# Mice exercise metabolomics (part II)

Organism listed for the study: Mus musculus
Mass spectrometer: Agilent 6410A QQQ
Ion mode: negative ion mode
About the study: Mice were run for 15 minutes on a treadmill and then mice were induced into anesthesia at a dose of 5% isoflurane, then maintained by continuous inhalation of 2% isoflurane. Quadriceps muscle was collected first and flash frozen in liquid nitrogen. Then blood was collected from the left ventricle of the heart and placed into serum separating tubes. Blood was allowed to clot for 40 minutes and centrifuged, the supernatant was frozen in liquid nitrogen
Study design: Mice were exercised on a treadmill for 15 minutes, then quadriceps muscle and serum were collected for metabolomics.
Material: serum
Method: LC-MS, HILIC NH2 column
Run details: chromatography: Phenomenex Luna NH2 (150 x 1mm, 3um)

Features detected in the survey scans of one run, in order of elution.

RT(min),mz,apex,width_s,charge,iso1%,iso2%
3.07,395.249,1.6e3,7,-,-,-
3.07,494.970,1.2e3,19,-,-,-
3.07,335.226,1.0e3,7,-,-,-
3.07,439.273,9.1e2,7,-,-,-
3.09,321.211,1.7e3,9,-,-,-
3.09,211.062,1.0e3,7,-,-,-
3.09,271.157,9.7e2,20,-,-,-
3.11,325.020,1.3e3,37,-,-,-
3.11,430.974,1.1e3,40,-,-,-
3.11,326.029,8.2e2,7,-,-,-
3.12,381.230,1.7e3,6,-,-,-
3.12,194.987,9.8e2,43,-,-,-
3.12,425.259,9.7e2,11,-,-,-
3.14,337.206,2.2e3,7,-,-,-
3.14,241.218,1.1e3,78,-,-,-
3.14,377.236,9.9e2,8,-,-,-
3.16,330.920,2.2e3,42,-,-,-
3.16,194.907,1.4e3,34,-,-,-
3.16,329.093,1.1e3,35,-,-,-
3.16,880.025,7.7e2,66,-,-,-
3.17,345.089,1.2e3,35,-,-,-
3.17,262.064,9.4e2,9,-,-,-
3.17,367.217,8.9e2,6,-,-,-
3.17,323.194,8.8e2,6,-,-,-
3.19,444.975,1.2e3,31,-,-,-
3.21,395.389,1.5e3,8,1,34,-
3.21,323.192,1.2e3,7,-,-,-
3.21,380.976,1.1e3,42,-,-,-
3.26,349.205,2.2e3,7,-,-,-
3.26,172.037,1.9e3,16,-,-,-
3.26,353.205,1.1e3,10,-,-,-
3.26,257.927,7.7e2,12,-,-,-
3.27,279.164,1.5e3,9,-,-,-
3.27,250.145,1.3e3,9,-,-,-
3.27,381.374,1.2e3,10,-,-,-
3.29,149.047,9.6e2,18,-,-,-
3.31,339.201,2.5e3,9,-,-,-
3.31,394.975,1.1e3,19,-,-,-
3.32,367.358,2.4e3,10,1,29,-
3.37,210.072,8.5e2,18,-,-,-
3.37,331.101,8.1e2,40,-,-,-
3.37,353.344,7.7e2,9,-,-,-
3.42,136.934,8.6e2,21,-,-,-
3.42,344.980,8.3e2,31,-,-,-
3.44,339.327,2.5e3,10,1,28,-
3.46,280.983,1.3e3,33,-,-,-
3.49,397.333,8.8e2,12,-,-,-
3.51,225.081,1.1e3,31,-,-,-
3.52,130.993,2.2e3,53,-,-,-
3.56,271.156,7.8e2,13,-,-,-
3.56,314.905,7.7e2,16,-,-,-
3.57,149.046,8.7e2,9,-,-,-
3.61,297.153,2.2e3,10,1,27,-
3.61,241.215,9.6e2,6,-,-,-
3.61,442.144,8.8e2,40,-,-,-
3.61,365.033,8.5e2,24,-,-,-
3.62,426.129,1.3e3,14,-,-,-
3.64,312.045,1.9e3,60,-,-,-
3.66,89.025,2.5e3,49,-,-,-
3.66,215.034,1.1e3,65,-,-,-
3.67,230.988,1.8e3,208,-,-,-
3.69,297.279,1.8e3,12,-,-,-
3.69,330.081,9.8e2,47,-,-,-
3.71,315.044,8.0e2,17,-,-,-
3.72,390.021,1.2e3,54,-,-,-
3.72,225.078,1.1e3,5,-,-,-
3.74,325.018,1.2e3,9,-,-,-
3.74,444.970,1.1e3,24,-,-,-
3.74,880.022,8.5e2,182,-,-,-
3.74,179.057,7.7e2,57,-,-,-
3.77,544.966,9.7e2,32,-,-,-
3.77,319.242,9.2e2,11,-,-,-
3.81,349.019,1.5e3,55,-,-,-
3.81,365.267,9.4e2,11,-,-,-
3.81,444.143,8.6e2,27,-,-,-
3.82,314.043,1.3e3,36,-,-,-
3.82,394.973,9.5e2,24,-,-,-
3.84,430.129,1.2e3,48,-,-,-
3.84,149.047,1.0e3,17,-,-,-
3.86,426.130,1.8e3,29,-,-,-
3.87,281.248,1.5e3,14,1,22,-
3.87,280.986,1.1e3,14,-,-,-
3.87,149.044,1.0e3,11,-,-,-
3.89,230.985,1.5e3,24,-,-,-
3.91,211.067,1.2e3,62,-,-,-
3.91,135.971,9.7e2,77,-,-,-
3.92,194.987,7.8e2,12,-,-,-
3.97,213.182,7.8e2,9,-,-,-
3.99,225.081,1.2e3,34,-,-,-
4.01,380.977,9.3e2,42,-,-,-
4.02,325.021,1.4e3,22,-,-,-
4.02,314.045,1.2e3,15,-,-,-
4.02,120.039,1.1e3,45,-,-,-
4.04,194.990,7.9e2,9,-,-,-
4.06,444.148,7.7e2,9,-,-,-
4.07,314.041,1.1e3,13,-,-,-
4.07,250.043,1.0e3,18,-,-,-
4.07,247.183,8.9e2,29,-,-,-
4.09,331.101,7.7e2,18,-,-,-
4.11,365.033,7.6e2,15,-,-,-
4.12,199.804,1.1e3,19,-,-,-
4.16,444.976,9.2e2,47,-,-,-
4.16,276.049,8.7e2,10,-,-,-
4.17,180.991,1.6e3,72,-,-,-
4.17,494.970,9.3e2,71,-,-,-
4.19,253.215,8.4e2,8,-,-,-
4.19,430.971,7.8e2,48,-,-,-
4.19,435.084,7.7e2,44,-,-,-
4.22,544.966,9.1e2,89,-,-,-
4.22,649.073,8.4e2,78,-,-,-
4.22,430.132,8.0e2,11,-,-,-
4.24,339.034,1.3e3,88,-,-,-
4.24,297.245,1.1e3,14,-,-,-
4.26,330.082,9.2e2,28,-,-,-
4.27,365.030,1.2e3,18,-,-,-
4.29,234.003,8.7e2,43,-,-,-
4.32,303.231,1.1e3,5,-,-,-
4.36,443.147,1.3e3,10,-,-,-
4.39,173.957,9.4e2,46,-,-,-
4.39,316.066,8.8e2,19,-,-,-
4.41,329.094,1.2e3,105,-,-,-
4.41,286.107,7.6e2,10,-,-,-
4.42,271.088,1.6e3,18,-,-,-
4.42,332.916,1.0e3,55,-,-,-
4.44,271.155,9.0e2,10,-,-,-
4.46,228.205,1.6e3,17,-,-,-
4.46,331.099,9.2e2,14,-,-,-
4.47,347.095,8.5e2,11,-,-,-
4.49,276.051,9.9e2,15,-,-,-
4.49,311.912,7.9e2,31,-,-,-
4.51,336.900,9.2e2,21,-,-,-
4.51,257.925,8.7e2,43,-,-,-
4.52,301.217,2.5e3,25,-,-,-
4.52,330.920,1.8e3,48,1,34,-
4.52,195.034,8.5e2,12,-,-,-
4.59,213.186,8.0e2,15,-,-,-
4.61,327.023,9.2e2,22,-,-,-
4.62,304.236,1.5e3,14,-,-,-
4.62,235.182,1.4e3,70,-,-,-
4.62,275.107,8.1e2,51,-,-,-
4.64,325.023,1.6e3,31,-,-,-
4.66,225.079,1.0e3,18,-,-,-
4.66,356.993,7.6e2,21,-,-,-
4.69,326.032,1.1e3,39,-,-,-
4.71,177.043,1.5e3,126,-,-,-
4.71,262.063,1.1e3,73,-,-,-
4.72,388.133,8.1e2,53,-,-,-
4.72,271.157,8.0e2,24,-,-,-
4.74,276.050,8.1e2,14,-,-,-
4.76,199.806,1.4e3,140,-,-,-
4.76,330.975,1.2e3,50,-,-,-
4.79,288.069,9.0e2,45,-,-,-
4.81,313.046,9.9e2,4,-,-,-
4.82,160.843,7.8e2,16,-,-,-
4.86,194.908,1.5e3,50,-,-,-
4.86,341.033,8.5e2,13,-,-,-
4.87,135.972,8.9e2,62,-,-,-
4.87,246.053,8.6e2,18,-,-,-
4.89,365.032,1.2e3,151,-,-,-
4.89,286.104,1.2e3,41,-,-,-
4.89,194.987,9.1e2,48,-,-,-
4.89,285.185,8.8e2,8,-,-,-
4.89,331.920,7.8e2,29,-,-,-
4.91,744.954,9.3e2,39,-,-,-
4.92,487.298,7.8e2,6,-,-,-
4.94,250.044,1.3e3,15,-,-,-
4.94,241.219,1.1e3,23,-,-,-
4.96,316.063,1.1e3,67,-,-,-
4.97,444.979,9.8e2,16,-,-,-
4.97,233.000,8.3e2,24,-,-,-
4.99,263.057,2.3e3,48,-,-,-
4.99,129.095,9.3e2,5,-,-,-
5.01,329.097,1.3e3,5,-,-,-
5.01,326.031,1.1e3,51,-,-,-
5.01,284.268,1.0e3,54,-,-,-
5.01,160.845,1.0e3,9,-,-,-
5.01,314.906,9.8e2,73,-,-,-
5.01,644.960,9.1e2,106,-,-,-
5.01,277.052,8.2e2,17,-,-,-
5.04,345.090,1.9e3,69,1,22,42
5.04,380.976,9.2e2,47,-,-,-
5.04,494.969,8.6e2,59,-,-,-
5.06,259.923,9.1e2,29,-,-,-
5.06,372.135,7.7e2,15,-,-,-
5.07,225.081,1.1e3,39,-,-,-
5.07,379.083,8.1e2,32,-,-,-
5.09,185.154,9.1e2,12,-,-,-
5.09,430.975,7.7e2,75,-,-,-
5.11,288.910,1.4e3,17,-,-,-
5.11,241.215,9.0e2,9,-,-,-
5.12,181.009,2.1e3,7,-,-,-
5.12,594.964,8.5e2,47,-,-,-
5.14,345.093,1.5e3,7,1,28,-
5.14,288.068,8.6e2,11,-,-,-
5.16,694.956,1.2e3,103,-,-,-
5.16,162.840,1.1e3,102,-,-,-
5.16,744.954,9.2e2,83,-,-,-
5.16,136.936,8.9e2,104,-,-,-
5.16,257.924,8.6e2,16,-,-,-
5.16,170.834,8.0e2,10,-,-,-
